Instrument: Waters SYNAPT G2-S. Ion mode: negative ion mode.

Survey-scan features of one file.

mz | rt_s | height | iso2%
674.996 | 98 | 3.4e2 | -
224.090 | 99 | 1.4e3 | -
360.064 | 99 | 8.0e2 | -
292.078 | 99 | 7.0e2 | -
402.036 | 99 | 4.6e2 | -
354.047 | 99 | 4.4e2 | -
361.129 | 99 | 3.5e2 | -
451.107 | 101 | 2.6e3 | -
565.100 | 101 | 2.5e3 | -
487.084 | 101 | 1.2e3 | -
633.087 | 101 | 9.8e2 | -
182.046 | 101 | 8.8e2 | -
744.253 | 101 | 8.5e2 | -
286.060 | 101 | 8.0e2 | -
881.234 | 101 | 5.9e2 | -
581.068 | 101 | 5.8e2 | -
717.037 | 101 | 3.6e2 | -
587.082 | 102 | 1.9e3 | -
655.066 | 102 | 8.9e2 | -
701.072 | 102 | 8.9e2 | -
551.031 | 102 | 6.7e2 | -
513.079 | 102 | 6.1e2 | -
649.054 | 102 | 5.8e2 | -
138.056 | 102 | 5.3e2 | -
769.061 | 102 | 4.2e2 | -
489.080 | 102 | 3.7e2 | -
619.020 | 102 | 3.7e2 | -
383.114 | 103 | 3.3e3 | -
405.096 | 103 | 1.8e3 | -
519.094 | 103 | 1.8e3 | -
473.083 | 103 | 6.8e2 | -
184.877 | 103 | 5.5e2 | -
723.055 | 103 | 4.8e2 | -
529.050 | 103 | 4.4e2 | -
541.068 | 103 | 4.3e2 | -
465.101 | 103 | 4.2e2 | -
172.062 | 104 | 8.7e2 | -
157.013 | 104 | 6.5e2 | -
166.911 | 105 | 7.7e2 | -
254.926 | 105 | 5.3e2 | -
148.900 | 105 | 5.2e2 | -
237.091 | 106 | 1.3e3 | -
330.880 | 106 | 7.4e2 | -
428.049 | 106 | 3.4e2 | -
196.921 | 107 | 3.5e2 | -
330.116 | 108 | 4.4e2 | -
218.982 | 108 | 4.1e2 | -
194.905 | 109 | 1.1e3 | -
145.051 | 109 | 8.0e2 | -
520.908 | 109 | 7.3e2 | -
213.038 | 109 | 5.0e2 | -
382.895 | 109 | 4.2e2 | -
591.178 | 110 | 1.2e3 | -
271.037 | 112 | 4.4e2 | -
203.050 | 112 | 4.2e2 | -
430.838 | 113 | 4.8e2 | -
254.927 | 113 | 3.5e2 | -
242.944 | 114 | 1.6e3 | -
226.877 | 114 | 4.4e2 | -
238.931 | 114 | 4.2e2 | -
378.918 | 115 | 1.2e3 | -
144.067 | 115 | 1.1e3 | -
272.882 | 115 | 5.9e2 | -
304.913 | 115 | 5.3e2 | -
269.021 | 115 | 4.9e2 | -
190.928 | 115 | 4.0e2 | -
321.855 | 115 | 3.9e2 | -
360.914 | 115 | 3.6e2 | -
466.854 | 115 | 3.4e2 | -
244.887 | 116 | 6.1e2 | -
394.890 | 116 | 4.7e2 | -
586.856 | 116 | 3.7e2 | -
274.024 | 116 | 3.6e2 | -
150.916 | 117 | 1.1e3 | -
452.921 | 117 | 9.6e2 | -
310.930 | 117 | 9.6e2 | -
514.891 | 117 | 4.9e2 | -
292.926 | 117 | 4.3e2 | -
298.942 | 117 | 4.2e2 | -
248.961 | 118 | 2.9e3 | -
588.896 | 118 | 4.3e2 | -
298.944 | 118 | 4.1e2 | -
316.947 | 119 | 1.9e3 | -
180.973 | 119 | 1.5e3 | -
384.934 | 119 | 1.4e3 | -
398.867 | 119 | 7.8e2 | -
446.905 | 119 | 5.1e2 | -
518.868 | 119 | 4.3e2 | -
450.882 | 120 | 5.7e2 | -
254.916 | 120 | 4.4e2 | -
224.938 | 120 | 4.4e2 | -
534.841 | 120 | 4.3e2 | -
153.017 | 121 | 7.1e2 | -
221.004 | 121 | 5.3e2 | -
602.828 | 121 | 4.0e2 | -
290.891 | 123 | 3.5e2 | -
589.124 | 125 | 1.5e3 | -
341.026 | 125 | 1.4e3 | 28
509.010 | 125 | 8.6e2 | -
435.008 | 125 | 8.1e2 | -
404.973 | 125 | 6.9e2 | -
382.992 | 125 | 4.4e2 | -
108.021 | 125 | 4.3e2 | -
395.080 | 125 | 4.3e2 | -
419.043 | 125 | 4.0e2 | -
657.110 | 125 | 3.9e2 | -
576.999 | 125 | 3.5e2 | -
644.985 | 125 | 3.5e2 | -
470.128 | 126 | 1.7e3 | -
367.021 | 126 | 1.4e3 | -
538.116 | 126 | 3.9e2 | -
467.102 | 128 | 4.4e2 | -
701.953 | 129 | 3.6e2 | -
445.121 | 130 | 7.7e2 | -
565.978 | 131 | 6.3e2 | -
243.074 | 131 | 5.7e2 | -
284.001 | 131 | 3.4e2 | -
571.995 | 134 | 1.1e3 | -
232.029 | 135 | 3.1e3 | -
606.175 | 135 | 3.9e2 | -
373.998 | 136 | 3.6e2 | -
360.913 | 136 | 3.5e2 | -
368.033 | 137 | 3.5e3 | -
707.967 | 137 | 6.0e2 | -
254.926 | 137 | 3.6e2 | -
425.991 | 138 | 3.4e2 | -
134.047 | 139 | 2.4e3 | -
266.090 | 139 | 1.2e3 | -
441.025 | 139 | 9.2e2 | -
312.095 | 140 | 8.4e2 | -
431.167 | 140 | 4.6e2 | -
588.897 | 140 | 3.5e2 | -
299.063 | 141 | 1.7e3 | -
184.877 | 141 | 3.5e2 | -
331.127 | 142 | 2.5e3 | -
144.067 | 142 | 2.4e3 | -
212.054 | 142 | 1.6e3 | -
274.023 | 142 | 4.0e2 | -
759.053 | 143 | 5.6e2 | -
633.965 | 146 | 4.6e2 | -
430.004 | 147 | 8.7e2 | -
505.013 | 147 | 4.0e2 | -
365.137 | 148 | 4.0e2 | -
639.980 | 149 | 7.4e2 | -
437.024 | 149 | 4.7e2 | -
281.249 | 149 | 4.6e2 | -
513.963 | 149 | 3.6e2 | -
504.008 | 150 | 1.4e3 | -
497.991 | 150 | 8.9e2 | -
639.983 | 150 | 6.3e2 | -
240.870 | 150 | 4.2e2 | -
275.065 | 151 | 9.6e2 | -
310.002 | 151 | 9.3e2 | -
377.110 | 151 | 7.2e2 | -
162.894 | 151 | 4.5e2 | -
581.197 | 151 | 3.6e2 | -
436.021 | 152 | 2.7e3 | -
144.046 | 152 | 1.6e3 | -
394.138 | 152 | 1.3e3 | -
258.038 | 152 | 1.2e3 | -
190.051 | 152 | 1.1e3 | -
341.084 | 152 | 7.6e2 | -
146.061 | 152 | 7.3e2 | -
530.112 | 152 | 5.0e2 | -
462.127 | 152 | 3.5e2 | -
513.121 | 152 | 3.4e2 | -
373.991 | 153 | 4.5e2 | -
284.000 | 153 | 4.2e2 | -
300.046 | 154 | 1.8e3 | -
362.016 | 154 | 1.6e3 | -
617.063 | 154 | 1.0e3 | -
374.087 | 154 | 7.9e2 | -
369.037 | 154 | 7.8e2 | -
827.040 | 154 | 5.9e2 | -
545.064 | 154 | 4.4e2 | -
367.050 | 154 | 3.8e2 | -
308.098 | 154 | 3.5e2 | -
413.102 | 156 | 3.4e3 | -
674.166 | 156 | 3.4e3 | 7
725.252 | 156 | 3.0e3 | -
276.085 | 156 | 2.3e3 | -
405.164 | 156 | 2.3e3 | -
793.239 | 156 | 2.2e3 | -
481.089 | 156 | 1.8e3 | -
429.075 | 156 | 1.7e3 | -
623.081 | 156 | 1.7e3 | -
513.185 | 156 | 1.7e3 | -
72.009 | 156 | 1.6e3 | -
532.175 | 156 | 1.5e3 | -
548.148 | 156 | 1.3e3 | -
549.076 | 156 | 1.3e3 | -
810.140 | 156 | 1.1e3 | -
691.068 | 156 | 1.0e3 | -
736.135 | 156 | 9.2e2 | -
980.298 | 156 | 6.9e2 | -
600.163 | 156 | 6.7e2 | -
167.021 | 156 | 6.2e2 | -
804.121 | 156 | 5.9e2 | -
493.063 | 156 | 5.8e2 | -
929.214 | 156 | 5.6e2 | -
